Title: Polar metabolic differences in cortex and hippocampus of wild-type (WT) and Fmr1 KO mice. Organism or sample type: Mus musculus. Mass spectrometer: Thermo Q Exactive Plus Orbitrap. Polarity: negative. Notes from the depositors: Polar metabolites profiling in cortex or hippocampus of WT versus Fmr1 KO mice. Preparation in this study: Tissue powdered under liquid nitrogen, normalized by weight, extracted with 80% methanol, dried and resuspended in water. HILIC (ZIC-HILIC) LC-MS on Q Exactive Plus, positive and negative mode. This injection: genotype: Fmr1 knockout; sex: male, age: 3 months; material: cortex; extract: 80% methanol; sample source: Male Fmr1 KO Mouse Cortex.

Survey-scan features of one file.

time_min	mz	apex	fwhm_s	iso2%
4.10	637.161	1.7e5	27	-
4.10	312.095	1.2e5	27	-
4.10	350.072	5.5e4	33	-
4.10	504.222	5.1e4	35	-
4.10	158.045	5.0e4	36	-
4.10	139.006	4.9e4	59	-
4.10	194.905	4.8e4	36	-
4.10	162.022	3.5e4	29	-
4.10	718.363	2.9e4	6	-
4.12	83.024	3.4e5	10	-
4.12	187.108	2.9e5	47	-
4.12	555.169	2.4e5	30	-
4.12	92.024	2.4e5	27	-
4.12	170.996	2.1e5	185	-
4.12	120.056	2.1e5	16	-
4.12	91.029	2.1e5	6	-
4.12	157.051	1.9e5	6	-
4.12	171.067	1.8e5	6	-
4.12	130.040	1.7e5	27	-
4.12	118.040	1.7e5	6	-
4.12	148.050	1.5e5	24	-
4.12	105.045	1.5e5	10	-
4.12	121.051	1.5e5	35	-
4.12	159.066	1.2e5	6	-
4.12	133.051	1.2e5	6	-
4.12	163.061	1.2e5	29	-
4.12	122.035	1.2e5	6	-
4.12	252.088	1.2e5	27	-
4.12	150.066	1.2e5	9	-
4.12	123.055	1.2e5	71	-
4.12	304.045	1.1e5	35	-
4.12	222.077	1.1e5	28	-
4.12	144.056	1.0e5	6	-
4.12	186.078	1.0e5	6	-
4.12	147.066	9.2e4	6	-
4.12	808.270	9.1e4	22	-
4.12	162.066	8.6e4	6	-
4.12	175.062	8.3e4	6	-
4.12	110.035	7.7e4	9	-
4.12	177.077	7.5e4	4	-
4.12	198.078	7.2e4	7	-
4.12	188.092	7.0e4	49	-
4.12	149.046	6.7e4	6	-
4.12	138.066	6.5e4	4	-
4.12	93.008	6.4e4	35	-
4.12	146.071	6.2e4	9	-
4.12	183.067	5.5e4	4	-
4.12	95.024	5.3e4	7	-
4.12	96.055	5.0e4	4	-
4.12	717.694	4.9e4	17	-
4.12	173.046	4.6e4	4	-
4.12	161.045	4.5e4	19	-
4.12	304.097	4.4e4	39	-
4.12	119.024	4.1e4	9	-
4.12	123.019	3.8e4	7	-
4.12	355.199	3.5e4	25	-
4.12	99.019	3.5e4	9	-
4.12	201.077	3.4e4	7	-
4.12	155.070	3.4e4	22	-
4.12	903.465	3.2e4	10	-
4.12	707.678	3.1e4	11	-
4.12	228.089	3.0e4	4	-
4.13	267.146	6.1e4	29	-
4.13	571.143	5.9e4	28	-
4.15	115.075	2.2e5	56	-
4.15	366.015	6.4e4	17	-
4.15	638.163	5.4e4	27	-
4.15	164.115	5.1e4	205	-
4.15	578.266	4.1e4	32	-
4.15	298.156	4.0e4	42	-
4.15	455.133	3.9e4	40	-
4.15	303.070	3.3e4	30	-
4.17	114.055	2.2e5	43	-
4.17	543.178	1.8e5	24	-
4.17	577.151	7.1e4	33	-
4.17	175.115	4.9e4	118	-
4.17	636.164	4.3e4	26	-
4.17	314.136	3.8e4	53	-
4.17	809.273	3.4e4	13	-
4.20	493.186	1.9e5	24	-
4.20	535.192	8.9e4	24	-
4.20	131.035	7.1e4	7	-
4.20	204.033	5.0e4	40	-
4.20	134.056	4.9e4	17	-
4.20	378.123	4.6e4	22	-
4.20	332.061	4.0e4	30	-
4.20	485.201	2.5e5	26	-
4.20	592.282	4.8e4	23	-
4.20	614.286	4.6e4	23	-
4.20	593.125	3.1e4	37	-
4.22	134.041	2.5e5	14	-
4.22	289.075	6.9e4	37	-
4.22	709.688	6.0e4	10	-
4.22	101.944	3.2e4	14	-
4.22	102.000	3.1e4	11	-
4.24	134.053	2.4e5	13	-
4.24	494.190	4.6e4	23	-
4.24	484.217	4.4e4	28	-
4.24	708.013	3.6e4	24	-
4.24	292.086	3.3e4	39	-
4.27	103.039	3.0e5	32	-
4.27	133.996	8.1e4	10	-
4.27	492.189	5.0e4	23	-
4.27	614.788	5.0e4	14	-
4.27	74.989	3.3e4	7	-
4.27	486.204	5.8e4	28	-
4.27	310.116	5.5e4	35	-
4.27	611.293	3.1e4	11	-
4.29	258.146	2.8e5	33	-
4.29	604.035	2.2e5	10	-
4.29	603.784	1.5e5	13	-
4.29	160.097	1.3e5	30	-
4.29	805.382	5.6e4	13	-
4.29	218.092	5.2e4	17	-
4.29	134.097	5.1e4	12	-
4.29	614.537	4.7e4	15	-
4.29	134.057	4.1e4	7	-
4.29	603.280	3.1e4	7	-
4.29	111.007	2.9e4	23	-
4.32	91.029	1.2e5	6	-
4.32	218.122	8.9e4	36	-
4.32	225.088	6.2e4	39	-
4.32	218.114	5.1e4	6	-
4.32	610.792	3.7e4	8	-
4.32	611.043	3.6e4	10	-
4.32	213.089	3.4e4	19	-
4.32	124.039	3.3e4	10	-
4.32	466.102	3.2e4	31	-
4.34	121.028	2.7e5	30	-
4.34	325.108	4.3e4	32	-
4.34	189.077	4.0e4	19	-
4.34	172.062	3.5e4	9	-
4.34	549.647	3.4e4	7	-
4.36	155.045	1.1e5	22	-
4.36	218.092	6.7e4	24	-
4.36	223.075	6.4e4	24	-
4.36	237.055	5.8e4	31	-
4.36	456.131	5.6e4	30	-
4.39	189.033	3.1e5	26	-
4.39	445.200	7.3e4	23	-
4.39	137.060	5.1e4	46	-
4.39	718.028	3.9e4	10	-
4.41	131.035	1.0e5	6	-
4.41	244.130	6.7e4	45	-
4.41	344.146	5.7e4	48	-
4.41	201.088	5.0e4	19	-
4.41	507.183	5.0e4	26	-
4.41	173.046	3.9e4	13	-
4.41	185.056	3.2e4	26	-
4.44	322.077	1.8e5	33	-
4.44	240.085	1.2e5	26	-
4.44	213.078	5.6e4	202	-
4.44	86.023	5.0e4	29	-
4.44	114.018	4.2e4	40	-
4.44	160.051	3.9e4	14	-
4.44	177.077	3.9e4	16	-
4.44	93.016	3.8e4	156	-
4.44	143.045	3.4e4	19	-
4.44	221.093	3.2e4	13	-
4.46	83.024	3.3e5	14	-
4.46	91.029	1.4e5	7	-
4.46	134.035	1.0e5	12	-
4.46	82.040	9.1e4	20	-
4.46	137.034	8.4e4	27	-
4.46	108.019	8.4e4	58	-
4.46	208.028	7.9e4	23	-
4.46	122.035	7.3e4	17	-
4.46	107.024	5.6e4	17	-
4.46	146.071	5.2e4	29	-
4.46	198.078	4.9e4	16	-
4.46	95.024	4.8e4	14	-
4.46	175.062	4.7e4	22	-
4.46	111.055	4.1e4	22	-
4.46	99.019	3.6e4	7	-
4.46	141.066	3.0e4	10	-
4.46	96.055	2.9e4	9	-
4.48	131.035	8.5e4	10	-
4.48	400.055	7.6e4	23	-
4.48	438.218	5.4e4	27	-
4.48	151.050	3.7e4	14	-
4.48	132.011	3.7e4	19	-
4.48	134.071	3.2e4	14	-
4.49	281.099	7.2e4	23	-
4.51	185.081	7.6e4	219	-
4.53	220.107	8.8e4	42	-
4.53	321.081	4.7e4	32	-
4.53	219.101	4.4e4	42	-
4.53	171.040	4.0e4	30	-
4.53	219.044	4.0e4	33	-
4.53	262.067	4.0e4	18	-
4.56	73.028	1.2e5	20	-
4.56	244.100	4.7e4	32	-
4.56	198.954	4.2e4	27	-
4.56	518.145	4.2e4	22	-
4.58	437.214	3.0e5	26	-
4.58	110.975	2.4e5	20	-
4.58	215.067	1.4e5	33	-
4.58	250.059	6.7e4	16	-
4.58	161.045	3.2e4	27	-
4.58	459.197	2.9e4	23	-
4.63	73.028	1.4e5	29	-
4.63	167.001	8.4e4	20	-
4.63	131.035	7.5e4	6	-
4.63	133.051	7.5e4	7	-
4.63	188.056	7.2e4	35	-
4.63	221.030	4.9e4	17	-
4.63	202.072	4.1e4	22	-
4.63	187.061	3.9e4	26	-
4.63	95.024	3.4e4	12	-
4.63	96.008	3.3e4	32	-
4.63	173.046	3.0e4	10	-
4.65	251.079	5.2e4	23	-
4.65	144.029	4.5e4	26	-
4.65	416.081	3.4e4	18	-
4.65	111.008	3.3e4	14	-
4.65	199.133	3.2e4	45	-
4.68	121.028	2.5e5	7	-
4.68	129.018	2.0e5	35	-
4.68	218.092	6.1e4	12	-
4.68	167.016	4.7e4	7	-
4.70	136.051	6.8e4	7	-
4.70	145.086	3.1e4	43	-
4.72	155.107	3.3e4	56	-
4.72	149.060	3.3e4	25	-
4.72	213.143	3.2e4	50	-
4.75	470.159	8.8e4	13	-
4.75	112.039	5.3e4	42	-
4.77	484.156	5.4e4	13	-
4.77	166.009	5.4e4	14	-
4.77	243.135	4.3e4	20	-
4.77	135.944	3.5e4	55	-
4.77	493.125	3.1e4	19	-
4.78	305.037	6.3e4	31	-
4.80	103.998	4.9e4	39	-
4.80	173.117	3.0e4	30	-
4.82	83.024	3.2e5	6	-
4.82	145.051	2.6e5	6	-
4.82	131.035	1.3e5	6	-
4.82	148.051	1.3e5	6	-
4.82	134.035	1.0e5	6	-
4.82	82.040	1.0e5	6	-
4.82	81.044	9.3e4	6	-
4.82	133.050	8.7e4	6	-
4.82	167.016	8.5e4	9	-
4.82	110.035	7.7e4	6	-
4.82	122.035	7.3e4	4	-
4.82	111.014	5.4e4	7	-
4.82	161.045	4.9e4	6	-
4.82	86.023	4.7e4	17	-
4.82	100.039	4.5e4	42	-
4.82	216.088	3.8e4	37	-
4.84	165.018	4.7e4	201	-
4.87	130.050	2.5e5	32	-
4.87	147.044	2.2e5	16	-
4.87	190.017	1.4e5	26	-
4.87	454.150	1.1e5	23	-
4.87	434.088	7.7e4	19	-
4.87	111.014	6.9e4	10	-
4.87	169.061	6.1e4	26	-
4.87	547.071	3.9e4	19	-
4.87	124.006	3.9e4	29	-
4.87	124.039	3.7e4	49	-
4.87	174.016	3.3e4	24	-
4.87	111.007	3.0e4	9	-
4.89	509.114	2.5e5	18	-
4.89	496.121	2.4e5	20	-
4.89	135.044	1.9e5	22	-
4.89	189.003	1.6e5	33	-
4.89	190.071	8.0e4	30	-
4.89	555.239	6.5e4	31	-
4.89	152.034	5.9e4	22	-
4.89	430.123	5.5e4	13	-
4.89	253.131	4.3e4	40	-
4.89	432.070	4.1e4	17	-
4.89	432.107	3.9e4	22	-
4.89	413.132	3.3e4	16	-
4.89	509.218	3.3e4	23	-
4.89	583.270	3.2e4	32	-
4.90	244.065	2.7e5	20	-
4.92	281.036	2.3e5	23	-
4.92	433.106	1.2e5	17	-
4.92	200.056	1.2e5	24	-
4.92	531.096	8.5e4	19	-
4.92	106.980	8.0e4	23	-
4.92	281.018	6.9e4	24	-
4.92	122.024	5.1e4	19	-
4.92	150.022	4.3e4	14	-
4.92	220.178	4.2e4	14	-
4.92	169.016	3.8e4	14	-
4.92	140.034	3.6e4	25	-
4.92	443.075	3.5e4	23	-
4.92	488.136	2.4e5	18	-
4.92	525.088	5.6e4	18	-
4.92	497.122	4.7e4	18	-
4.94	180.033	2.1e5	52	-
4.94	110.024	1.3e5	24	-
4.94	107.049	5.8e4	39	-
4.94	82.953	4.7e4	17	-
4.94	96.968	4.6e4	60	-
4.94	175.012	4.6e4	26	-
4.94	119.049	3.9e4	13	-
4.94	386.121	3.2e4	23	-
4.94	269.059	3.1e4	20	-
4.94	591.106	5.6e4	17	-
4.96	494.122	3.0e5	17	-
4.96	111.022	9.1e4	17	-
4.96	112.016	8.5e4	22	-
4.96	156.066	8.0e4	36	-
4.96	111.024	6.8e4	6	-
4.96	113.023	6.7e4	24	-
4.96	179.016	6.7e4	9	-
4.96	307.062	4.7e4	26	-
4.96	123.901	2.9e4	42	-
4.99	134.046	2.8e5	6	-
4.99	163.039	1.4e5	22	-
4.99	425.014	8.9e4	35	-
4.99	569.254	7.6e4	28	-
4.99	280.042	7.4e4	19	-
4.99	178.008	6.5e4	13	-
4.99	178.024	5.8e4	7	-
4.99	489.137	4.9e4	16	-
4.99	417.163	3.8e4	26	-
4.99	541.223	3.1e4	31	-
5.01	245.078	9.5e4	18	-
5.01	80.964	8.3e4	24	-
5.01	111.023	7.9e4	9	-
5.01	178.025	7.3e4	9	-
5.01	105.045	5.3e4	23	-
5.01	327.085	4.9e4	27	-
5.01	186.078	4.8e4	12	-
5.01	341.039	4.3e4	24	-
5.01	133.051	4.2e4	14	-
5.01	161.008	3.8e4	39	-
5.01	78.966	3.4e4	50	-
5.01	199.097	3.1e4	20	-
5.04	84.008	4.5e4	27	-
5.04	278.072	3.5e4	11	-
5.06	279.068	1.3e5	10	-
5.06	422.088	1.1e5	20	-
5.06	142.050	8.8e4	37	-
5.06	200.061	4.7e4	16	-
5.06	107.043	4.5e4	16	-
5.06	162.957	4.4e4	78	-
5.06	147.067	4.4e4	16	-
5.06	144.056	3.9e4	9	-
5.06	381.006	3.3e4	29	-
5.06	122.035	3.2e4	6	-
5.06	229.052	6.3e4	14	-
5.08	340.083	3.2e5	13	-
5.08	481.194	8.8e4	32	-
5.08	179.017	6.8e4	10	-
5.08	247.039	4.3e4	23	-
5.08	281.114	4.0e4	37	-
5.08	438.071	3.7e4	18	-
5.08	405.135	3.1e4	20	-
5.09	413.168	3.9e4	32	-
5.11	401.083	2.1e5	13	4
5.11	129.091	1.6e5	67	-
5.11	333.094	7.6e4	17	-
5.11	423.065	6.1e4	14	-
5.11	417.057	4.1e4	12	45
5.11	559.104	2.9e4	11	-
5.13	71.012	1.9e5	9	-
5.13	201.057	1.8e5	20	-
5.13	89.050	1.3e5	10	-
5.13	89.008	3.4e4	6	-
5.14	404.131	1.4e5	23	-
5.16	89.031	1.7e5	7	-
5.16	129.055	7.5e4	263	-
5.16	447.174	5.7e4	23	-
5.16	916.973	4.8e4	19	-
5.16	158.015	4.1e4	11	-
5.16	161.045	3.8e4	24	-
5.16	117.035	3.1e4	11	-
5.16	436.071	3.8e4	17	-
5.18	132.056	2.6e5	17	-
5.18	121.040	2.5e5	31	-
5.18	437.068	1.7e5	17	-
5.18	187.032	1.3e5	10	-
5.18	135.024	5.5e4	7	-
5.18	131.034	4.9e4	7	-
5.18	189.064	4.4e4	6	-
5.18	919.487	4.2e4	11	-
5.18	186.957	3.3e4	6	-
5.18	145.086	3.2e4	13	-
5.20	203.103	2.4e5	30	-
5.20	173.092	8.7e4	50	-
5.20	78.958	4.3e4	43	-
5.20	343.095	4.2e4	13	-
5.23	328.045	9.0e4	28	-
5.23	146.024	9.0e4	363	-
5.23	191.061	4.6e4	6	-
5.23	916.472	3.3e4	6	-
5.23	346.119	7.1e4	20	-
5.23	281.126	3.5e4	19	-
5.25	91.039	3.2e5	21	-
5.25	350.109	1.5e5	36	-
5.25	315.034	1.3e5	16	-
5.25	74.023	1.1e5	57	-
5.25	172.986	9.3e4	20	-
